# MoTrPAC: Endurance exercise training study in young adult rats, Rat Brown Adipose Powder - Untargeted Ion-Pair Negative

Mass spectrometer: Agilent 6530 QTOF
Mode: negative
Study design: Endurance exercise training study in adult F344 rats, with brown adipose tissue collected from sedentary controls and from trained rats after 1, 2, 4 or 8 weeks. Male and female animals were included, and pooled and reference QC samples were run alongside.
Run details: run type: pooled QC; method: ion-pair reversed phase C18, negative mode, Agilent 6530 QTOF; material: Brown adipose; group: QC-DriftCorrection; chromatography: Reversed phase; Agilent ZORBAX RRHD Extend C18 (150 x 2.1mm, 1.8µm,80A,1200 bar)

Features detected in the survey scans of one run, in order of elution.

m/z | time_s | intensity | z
1087.146 | 556 | 2.0e3 | 2
1092.119 | 557 | 8.8e3 | 1
881.084 | 557 | 7.6e3 | 1
557.091 | 557 | 5.9e3 | 1
670.049 | 557 | 4.6e3 | 1
523.012 | 557 | 4.5e3 | -
768.127 | 557 | 4.0e3 | 1
309.954 | 557 | 3.5e3 | -
981.628 | 557 | 3.2e3 | -
506.041 | 557 | 2.5e3 | -
198.918 | 557 | 2.5e3 | -
459.012 | 557 | 2.3e3 | -
1192.661 | 557 | 2.1e3 | 2
1178.664 | 557 | 2.0e3 | -
676.063 | 558 | 9.5e3 | 1
163.937 | 558 | 5.3e3 | -
1120.117 | 558 | 4.6e3 | 1
903.067 | 558 | 3.9e3 | -
1114.107 | 558 | 3.8e3 | 1
295.006 | 558 | 3.7e3 | -
181.947 | 558 | 3.2e3 | -
232.010 | 558 | 3.1e3 | -
979.162 | 558 | 2.9e3 | -
865.312 | 558 | 2.3e3 | -
1136.089 | 558 | 2.1e3 | -
1057.185 | 559 | 7.6e3 | -
528.023 | 559 | 3.8e3 | -
1079.170 | 559 | 3.7e3 | 1
909.082 | 559 | 3.5e3 | 1
761.041 | 559 | 2.5e3 | -
846.156 | 560 | 9.0e3 | 1
1026.139 | 560 | 5.0e3 | -
1048.122 | 560 | 4.8e3 | 1
635.122 | 560 | 4.2e3 | -
322.045 | 560 | 3.2e3 | -
698.117 | 561 | 7.1e3 | 1
837.086 | 561 | 7.1e3 | 1
1009.101 | 561 | 5.5e3 | 1
987.119 | 561 | 4.1e3 | 1
689.048 | 561 | 3.2e3 | -
622.070 | 562 | 7.0e3 | 1
820.047 | 562 | 4.8e3 | -
1170.125 | 562 | 4.4e3 | 1
626.052 | 562 | 3.7e3 | 1
1179.194 | 562 | 3.4e3 | -
672.007 | 562 | 3.4e3 | 1
1192.106 | 562 | 2.2e3 | 1
1131.102 | 563 | 1.0e4 | 1
133.014 | 563 | 7.6e3 | -
1050.127 | 563 | 4.4e3 | 1
1153.084 | 563 | 4.2e3 | 1
1028.145 | 563 | 3.4e3 | 1
861.074 | 564 | 6.4e3 | -
289.018 | 564 | 2.7e3 | -
650.031 | 564 | 2.1e3 | 1
691.051 | 565 | 9.9e3 | 1
707.016 | 565 | 5.8e3 | 1
706.000 | 565 | 3.8e3 | -
704.043 | 565 | 3.6e3 | -
726.031 | 565 | 2.2e3 | 1
1010.077 | 565 | 2.2e3 | 1
644.030 | 566 | 3.5e3 | 1
710.058 | 566 | 3.3e3 | 1
953.138 | 566 | 3.2e3 | 1
975.118 | 566 | 2.1e3 | 1
1142.117 | 567 | 4.5e3 | 1
862.075 | 567 | 2.4e3 | 1
839.287 | 567 | 2.1e3 | -
798.012 | 568 | 4.7e3 | 1
614.128 | 568 | 3.8e3 | 1
803.104 | 568 | 2.4e3 | -
1164.100 | 568 | 2.1e3 | 1
174.040 | 569 | 7.6e3 | 1
259.018 | 569 | 4.0e3 | -
782.144 | 569 | 3.9e3 | 1
386.034 | 569 | 3.1e3 | -
524.113 | 569 | 2.4e3 | -
663.087 | 570 | 2.6e3 | -
431.034 | 570 | 2.0e3 | -
698.123 | 572 | 6.3e3 | 1
673.052 | 573 | 7.3e3 | 1
695.034 | 573 | 3.5e3 | 1
821.091 | 573 | 3.0e3 | -
326.193 | 573 | 2.9e3 | -
514.325 | 573 | 2.4e3 | -
141.017 | 573 | 2.1e3 | -
610.056 | 574 | 3.6e3 | 1
217.003 | 574 | 3.6e3 | -
161.914 | 574 | 2.5e3 | -
467.091 | 575 | 7.1e3 | 1
703.062 | 575 | 3.3e3 | -
633.126 | 575 | 2.9e3 | -
124.984 | 576 | 3.7e3 | -
749.190 | 577 | 3.9e3 | 1
640.069 | 577 | 3.1e3 | 1
143.991 | 578 | 2.1e3 | -
750.003 | 579 | 7.1e3 | -
1155.085 | 579 | 3.2e3 | 1
656.032 | 579 | 2.8e3 | -
662.049 | 579 | 2.6e3 | 1
813.064 | 579 | 2.6e3 | 1
576.075 | 579 | 2.3e3 | -
1177.154 | 579 | 2.1e3 | 1
919.957 | 579 | 2.0e3 | -
682.128 | 580 | 8.5e3 | 1
791.082 | 580 | 6.7e3 | 1
659.009 | 580 | 5.3e3 | 1
1183.082 | 580 | 4.5e3 | 1
382.101 | 580 | 4.1e3 | -
834.980 | 580 | 3.3e3 | -
1177.066 | 580 | 3.1e3 | 1
905.128 | 580 | 2.8e3 | 1
788.067 | 581 | 9.0e3 | 1
687.051 | 581 | 3.7e3 | 1
135.030 | 581 | 2.2e3 | -
743.985 | 581 | 2.2e3 | -
1023.070 | 582 | 7.7e3 | 1
1045.052 | 582 | 3.7e3 | 1
207.015 | 582 | 2.4e3 | -
160.044 | 583 | 7.2e3 | -
526.995 | 583 | 4.0e3 | -
962.065 | 583 | 3.1e3 | 1
115.004 | 583 | 2.9e3 | -
463.999 | 583 | 2.3e3 | -
245.023 | 584 | 4.8e3 | -
487.973 | 584 | 3.4e3 | -
678.097 | 584 | 2.4e3 | -
504.078 | 585 | 3.0e3 | -
59.015 | 586 | 6.6e3 | -
369.277 | 586 | 4.5e3 | -
137.038 | 586 | 3.6e3 | -
849.029 | 586 | 3.5e3 | 1
184.987 | 586 | 3.2e3 | -
78.960 | 586 | 2.5e3 | -
764.052 | 587 | 9.4e3 | 1
928.062 | 587 | 5.7e3 | -
457.016 | 587 | 4.5e3 | -
195.993 | 587 | 3.1e3 | -
543.083 | 587 | 2.8e3 | -
953.103 | 587 | 2.6e3 | 1
379.072 | 587 | 2.3e3 | -
1100.161 | 587 | 2.3e3 | -
1185.092 | 587 | 2.1e3 | -
1057.954 | 589 | 9.7e3 | -
670.049 | 589 | 5.0e3 | 1
216.910 | 589 | 4.9e3 | -
1079.935 | 589 | 3.4e3 | 1
575.008 | 589 | 3.1e3 | 1
444.024 | 589 | 2.0e3 | -
336.859 | 590 | 3.0e3 | -
1099.955 | 590 | 2.7e3 | -
1001.987 | 591 | 7.2e3 | 1
898.003 | 591 | 2.1e3 | -
904.018 | 592 | 7.1e3 | -
760.071 | 592 | 4.6e3 | 1
800.035 | 592 | 3.3e3 | -
973.123 | 592 | 3.2e3 | -
662.102 | 593 | 7.3e3 | 1
806.050 | 593 | 5.3e3 | -
1124.064 | 593 | 3.6e3 | -
540.054 | 593 | 3.5e3 | 1
424.125 | 593 | 2.0e3 | -
696.144 | 594 | 8.6e3 | 1
1189.114 | 594 | 6.5e3 | 1
1026.097 | 594 | 6.4e3 | 1
771.077 | 594 | 3.5e3 | -
725.097 | 594 | 3.3e3 | 1
749.095 | 594 | 2.3e3 | -
1135.110 | 595 | 7.5e3 | 1
545.973 | 595 | 5.8e3 | 1
973.002 | 595 | 4.7e3 | 1
1089.129 | 595 | 4.2e3 | 1
1129.093 | 595 | 3.8e3 | 1
951.018 | 595 | 3.2e3 | -
772.036 | 595 | 2.2e3 | -
787.999 | 596 | 8.1e3 | 1
1193.047 | 596 | 6.4e3 | 1
905.962 | 596 | 5.3e3 | 1
594.061 | 596 | 4.5e3 | 1
969.098 | 596 | 3.8e3 | 1
525.947 | 596 | 3.4e3 | -
994.982 | 596 | 2.7e3 | -
1169.096 | 596 | 2.5e3 | 1
868.069 | 596 | 2.3e3 | -
1021.090 | 597 | 8.2e3 | 1
530.006 | 597 | 4.9e3 | -
441.041 | 597 | 4.2e3 | -
657.057 | 597 | 4.0e3 | 1
637.057 | 597 | 2.7e3 | -
1043.072 | 597 | 2.2e3 | 1
891.001 | 598 | 5.7e3 | 1
918.998 | 598 | 4.3e3 | 1
526.965 | 598 | 3.6e3 | -
980.930 | 598 | 2.6e3 | 1
978.932 | 598 | 2.4e3 | 1
912.983 | 598 | 2.1e3 | -
550.902 | 598 | 2.0e3 | -
780.033 | 599 | 6.3e3 | 1
553.901 | 599 | 3.7e3 | -
353.005 | 599 | 3.6e3 | -
617.959 | 599 | 2.8e3 | 1
773.085 | 599 | 2.4e3 | -
547.907 | 599 | 2.3e3 | -
640.031 | 600 | 8.0e3 | 1
376.118 | 600 | 3.1e3 | -
275.997 | 601 | 3.5e3 | -
662.013 | 601 | 3.4e3 | 1
673.969 | 601 | 2.6e3 | 1
405.028 | 602 | 4.0e3 | -
405.072 | 602 | 2.5e3 | -
298.069 | 602 | 2.4e3 | -
297.979 | 603 | 2.2e3 | -
1089.185 | 604 | 7.6e3 | 1
1111.167 | 604 | 4.7e3 | 1
805.143 | 604 | 3.8e3 | 1
1133.151 | 604 | 2.9e3 | 1
706.121 | 605 | 4.2e3 | 1
246.017 | 605 | 3.9e3 | -
389.080 | 605 | 3.7e3 | -
791.099 | 606 | 2.4e3 | -
803.838 | 607 | 2.8e3 | -
916.211 | 607 | 2.8e3 | 1
617.240 | 607 | 2.4e3 | 1
611.144 | 608 | 6.2e3 | -
605.134 | 608 | 2.1e3 | -
326.193 | 611 | 3.6e3 | -
455.097 | 612 | 9.9e3 | 1
399.100 | 612 | 7.2e3 | -
964.228 | 612 | 3.7e3 | 1
338.989 | 612 | 3.0e3 | -
644.146 | 612 | 2.2e3 | -
540.072 | 613 | 2.2e3 | -
467.182 | 614 | 2.4e3 | 1
124.984 | 615 | 4.4e3 | -
422.087 | 618 | 4.3e3 | -
143.992 | 620 | 2.4e3 | -
225.927 | 621 | 3.2e3 | -
217.003 | 621 | 2.6e3 | -
443.250 | 621 | 2.2e3 | -
521.983 | 622 | 1.0e4 | 1
1051.947 | 622 | 4.4e3 | 1
996.010 | 622 | 3.4e3 | -
966.000 | 622 | 2.8e3 | -
345.134 | 623 | 6.9e3 | -
289.068 | 624 | 2.0e3 | -
403.008 | 625 | 4.4e3 | -
832.060 | 625 | 4.0e3 | 1
629.155 | 625 | 2.7e3 | -
495.020 | 625 | 2.5e3 | -
517.003 | 625 | 2.2e3 | -
388.061 | 626 | 5.9e3 | 1
410.043 | 626 | 5.6e3 | -
481.977 | 626 | 2.7e3 | -
141.017 | 626 | 2.4e3 | -
493.106 | 631 | 2.0e3 | -
462.067 | 632 | 4.3e3 | 1
172.991 | 632 | 3.4e3 | -
628.933 | 632 | 2.6e3 | -
889.862 | 632 | 2.2e3 | -
656.832 | 632 | 2.2e3 | -
316.921 | 633 | 3.6e3 | -
486.876 | 633 | 3.5e3 | -
130.944 | 633 | 2.9e3 | -
231.944 | 633 | 2.1e3 | -
770.021 | 633 | 2.1e3 | -
1088.028 | 633 | 2.0e3 | -
515.089 | 634 | 9.6e3 | 1
798.235 | 634 | 6.9e3 | -
874.110 | 634 | 5.9e3 | -
600.066 | 634 | 5.7e3 | 1
896.093 | 634 | 4.1e3 | 1
685.044 | 634 | 3.6e3 | -
512.116 | 634 | 3.3e3 | -
543.964 | 634 | 3.3e3 | -
509.139 | 634 | 3.2e3 | -
401.899 | 634 | 2.9e3 | -
883.212 | 634 | 2.8e3 | -
697.924 | 634 | 2.7e3 | -
594.049 | 634 | 2.5e3 | -
571.854 | 634 | 2.4e3 | -
918.074 | 634 | 2.2e3 | -
719.907 | 635 | 6.2e3 | -
634.929 | 635 | 6.2e3 | 1
804.884 | 635 | 3.7e3 | -
504.943 | 635 | 3.6e3 | -
589.922 | 635 | 2.3e3 | -
549.951 | 637 | 3.1e3 | -
1056.948 | 637 | 2.8e3 | -
991.114 | 637 | 2.3e3 | -
621.900 | 637 | 2.3e3 | -
465.108 | 637 | 2.1e3 | -
792.946 | 638 | 7.0e3 | 1
347.150 | 638 | 5.5e3 | -
701.950 | 638 | 4.6e3 | -
877.924 | 638 | 4.4e3 | -
1195.934 | 638 | 2.3e3 | -
720.966 | 638 | 2.1e3 | -
1086.022 | 639 | 9.2e3 | 1
1151.966 | 639 | 6.7e3 | 1
679.968 | 639 | 3.4e3 | 1
1084.979 | 639 | 2.9e3 | -
1123.993 | 639 | 2.7e3 | 1
1145.970 | 639 | 2.6e3 | -
698.985 | 639 | 2.5e3 | -
616.975 | 639 | 2.3e3 | -
1106.958 | 639 | 2.3e3 | -
878.078 | 640 | 3.3e3 | 1
1062.997 | 640 | 2.3e3 | -
793.101 | 641 | 7.8e3 | 1
832.101 | 641 | 4.0e3 | 1
1193.137 | 641 | 3.7e3 | 1
976.087 | 644 | 5.3e3 | 1
593.020 | 644 | 3.9e3 | -
828.114 | 644 | 2.8e3 | 1
882.118 | 644 | 2.8e3 | 1
1035.172 | 645 | 5.1e3 | 1
885.092 | 645 | 3.4e3 | 1
506.088 | 645 | 2.7e3 | -
1061.064 | 646 | 2.6e3 | 1
1057.155 | 646 | 2.5e3 | 1
621.038 | 647 | 6.3e3 | 1
638.032 | 649 | 5.9e3 | 1
418.113 | 649 | 3.8e3 | 1
782.135 | 650 | 5.6e3 | 1
146.966 | 651 | 7.2e3 | -
417.120 | 651 | 4.0e3 | -
719.908 | 651 | 3.6e3 | -
1122.895 | 651 | 2.2e3 | -
621.899 | 652 | 5.5e3 | -
634.931 | 652 | 4.3e3 | -
755.076 | 652 | 3.3e3 | 1
804.887 | 652 | 2.2e3 | -
851.046 | 653 | 2.1e3 | -
766.067 | 654 | 9.5e3 | 1
1100.910 | 654 | 3.1e3 | -
776.112 | 654 | 2.4e3 | 1
1094.898 | 655 | 3.2e3 | 1
628.913 | 656 | 3.8e3 | 1
989.958 | 656 | 3.4e3 | 1
217.004 | 656 | 2.6e3 | -
1058.949 | 656 | 2.4e3 | -
1045.957 | 656 | 2.2e3 | -
1072.914 | 657 | 8.0e3 | 1
1042.950 | 657 | 3.8e3 | 2
625.940 | 657 | 2.7e3 | -
1035.467 | 657 | 2.4e3 | -
587.979 | 657 | 2.1e3 | -
885.112 | 658 | 9.4e3 | 1
521.007 | 658 | 6.5e3 | -
561.908 | 658 | 5.5e3 | 1
789.451 | 658 | 2.8e3 | -
1028.003 | 658 | 2.7e3 | -
1028.983 | 658 | 2.0e3 | 1
1068.905 | 659 | 9.2e3 | 1
771.949 | 659 | 4.5e3 | 1
624.905 | 659 | 4.4e3 | -
1159.041 | 659 | 3.1e3 | 1
524.961 | 659 | 2.8e3 | -
623.923 | 659 | 2.4e3 | -
626.902 | 659 | 2.2e3 | -
1023.976 | 659 | 2.0e3 | -
532.445 | 660 | 2.3e3 | 2
933.019 | 660 | 2.0e3 | -
835.042 | 661 | 4.7e3 | 1
739.203 | 661 | 4.2e3 | 1
1063.904 | 661 | 3.1e3 | -
576.911 | 661 | 2.8e3 | -
590.931 | 662 | 8.2e3 | 1
618.922 | 662 | 3.3e3 | 1
1087.878 | 663 | 8.5e3 | 1
748.114 | 663 | 3.5e3 | 1
1090.886 | 663 | 2.3e3 | -
1078.929 | 664 | 8.1e3 | 1
549.953 | 664 | 3.9e3 | -
1109.860 | 664 | 2.6e3 | -
634.930 | 665 | 6.2e3 | -
643.879 | 665 | 4.0e3 | 1
1100.913 | 665 | 3.9e3 | 1
1122.893 | 665 | 2.5e3 | -
824.181 | 665 | 2.2e3 | 1
697.925 | 666 | 3.1e3 | 1
462.192 | 667 | 4.4e3 | 1
804.884 | 668 | 4.2e3 | 1
772.179 | 668 | 2.3e3 | 1
146.966 | 669 | 9.4e3 | -
719.907 | 669 | 4.8e3 | 1
889.862 | 670 | 2.9e3 | -
974.839 | 670 | 2.0e3 | 1
749.925 | 671 | 6.4e3 | 1
187.007 | 671 | 6.4e3 | -
749.247 | 671 | 2.2e3 | 1
194.989 | 672 | 9.0e3 | -
459.193 | 672 | 4.2e3 | 1
100.934 | 673 | 6.9e3 | -
395.149 | 673 | 5.3e3 | 1
126.988 | 673 | 4.6e3 | -
241.011 | 673 | 4.0e3 | -
99.926 | 673 | 2.7e3 | -
800.145 | 674 | 8.8e3 | 1
63.993 | 674 | 5.6e3 | -
